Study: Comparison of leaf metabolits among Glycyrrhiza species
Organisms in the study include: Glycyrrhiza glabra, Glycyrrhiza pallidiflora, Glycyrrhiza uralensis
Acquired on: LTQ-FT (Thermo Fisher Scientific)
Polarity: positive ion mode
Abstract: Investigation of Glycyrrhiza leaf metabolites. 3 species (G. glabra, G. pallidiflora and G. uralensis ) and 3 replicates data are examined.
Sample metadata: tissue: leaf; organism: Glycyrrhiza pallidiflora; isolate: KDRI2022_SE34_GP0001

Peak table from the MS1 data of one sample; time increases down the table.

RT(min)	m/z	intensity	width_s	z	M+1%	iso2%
19.38	627.190	5.0e4	11	1	25	-
19.38	435.150	3.2e4	6	-	-	-
19.38	622.234	2.7e4	10	1	26	-
19.38	325.090	2.2e4	9	-	-	-
19.38	303.101	2.0e4	14	1	19	-
19.45	374.108	2.3e4	7	-	-	-
19.48	261.131	3.3e4	9	-	-	-
19.48	379.039	2.9e4	31	-	-	-
19.52	385.147	2.7e4	6	-	-	-
19.52	343.179	2.5e4	6	-	-	-
19.52	457.132	2.4e4	14	-	-	-
19.52	325.149	2.3e4	9	-	-	-
19.55	435.150	7.2e4	10	-	-	-
19.55	347.128	3.3e4	21	1	26	-
19.55	671.263	2.5e4	16	-	-	-
19.57	308.001	5.1e4	6	-	-	-
19.57	672.277	3.4e4	16	1	22	-
19.57	649.292	2.5e4	15	-	-	-
19.57	671.244	2.5e4	18	1	28	-
19.62	457.132	4.5e4	11	1	17	-
19.62	483.209	3.2e4	11	-	-	-
19.62	776.320	2.0e4	14	-	-	-
19.65	435.150	9.4e4	6	1	16	-
19.65	666.318	7.8e4	15	1	37	-
19.65	342.168	4.8e4	21	1	10	-
19.65	342.173	3.2e4	19	-	-	-
19.65	781.275	3.1e4	14	1	39	-
19.65	325.149	2.9e4	12	-	-	-
19.65	589.144	2.6e4	16	1	26	-
19.65	687.239	2.2e4	18	-	-	-
19.67	347.123	6.1e4	21	1	18	-
19.67	235.178	4.3e4	39	-	-	-
19.67	693.256	2.3e4	16	-	-	-
19.70	380.191	3.2e4	9	-	-	-
19.70	506.194	2.1e4	15	2	51	-
19.75	385.137	2.3e4	10	-	-	-
19.75	311.995	1.8e4	12	-	-	-
19.80	380.032	5.7e4	31	1	17	-
19.80	609.294	1.9e4	188	-	-	-
19.87	899.204	1.9e4	14	1	56	-
19.89	377.042	3.3e4	7	-	-	-
19.94	374.108	2.5e4	7	-	-	-
19.94	957.250	2.2e4	16	1	36	-
19.96	935.267	5.8e4	16	1	37	18
19.96	308.001	3.7e4	7	-	-	-
19.99	235.181	7.8e4	6	-	-	-
19.99	383.095	3.2e4	17	1	19	-
20.01	379.039	2.5e4	9	-	-	-
20.08	747.233	2.0e4	12	-	-	-
20.11	759.327	6.5e4	7	1	34	-
20.11	386.192	4.2e4	10	1	17	-
20.11	754.371	3.7e4	7	1	43	-
20.11	378.140	2.4e4	7	-	-	-
20.11	391.154	2.3e4	10	-	-	-
20.11	742.277	2.3e4	12	1	43	-
20.11	369.176	2.3e4	7	-	-	-
20.13	391.147	3.2e4	10	1	17	-
20.13	453.128	2.3e4	12	-	-	-
20.16	271.188	2.1e4	65	-	-	-
20.21	235.181	9.2e4	49	-	-	-
20.21	377.042	3.9e4	14	-	-	-
20.21	379.039	2.3e4	10	-	-	-
20.23	374.108	4.5e4	19	-	-	-
20.28	379.064	3.2e4	26	-	-	-
20.35	380.032	5.8e4	19	-	-	-
20.40	304.139	2.1e4	10	2	41	-
20.42	235.181	9.1e4	13	1	18	-
20.42	386.202	2.8e4	7	-	-	-
20.42	379.039	2.7e4	13	1	11	40
20.42	396.062	2.3e4	6	-	-	-
20.42	391.158	2.3e4	9	-	-	-
20.44	377.042	4.6e4	16	-	-	-
20.44	395.048	3.6e4	27	1	16	-
20.49	373.077	6.7e4	27	1	16	-
20.49	762.173	2.6e4	13	1	33	-
20.52	767.128	5.0e4	14	1	29	-
20.52	395.055	2.8e4	25	-	-	-
20.52	390.093	2.5e4	24	-	-	-
20.63	429.210	2.9e4	7	-	-	-
20.63	424.254	1.8e4	7	-	-	-
20.66	380.032	6.2e4	23	-	-	-
20.66	379.039	3.0e4	44	1	16	-
20.68	387.163	1.8e4	8	-	-	-
20.70	453.208	2.7e4	11	1	22	-
20.73	377.042	4.2e4	17	-	-	-
20.73	271.188	2.3e4	43	-	-	-
20.80	380.032	5.9e4	40	-	-	-
20.82	577.167	7.5e4	12	1	33	-
20.82	205.094	4.5e4	6	-	-	-
20.82	919.273	4.1e4	18	1	43	-
20.85	647.158	2.0e4	19	-	-	-
20.87	409.187	4.0e4	6	-	-	-
20.89	625.177	6.6e4	20	1	20	-
20.89	829.268	4.4e4	9	1	36	-
20.89	569.234	3.4e4	15	-	-	-
20.89	392.160	2.1e4	9	-	-	-
20.89	1123.364	2.0e4	10	1	58	-
20.89	847.278	1.8e4	14	-	-	-
20.92	561.164	2.5e4	11	-	-	-
20.92	286.633	2.1e4	9	-	-	-
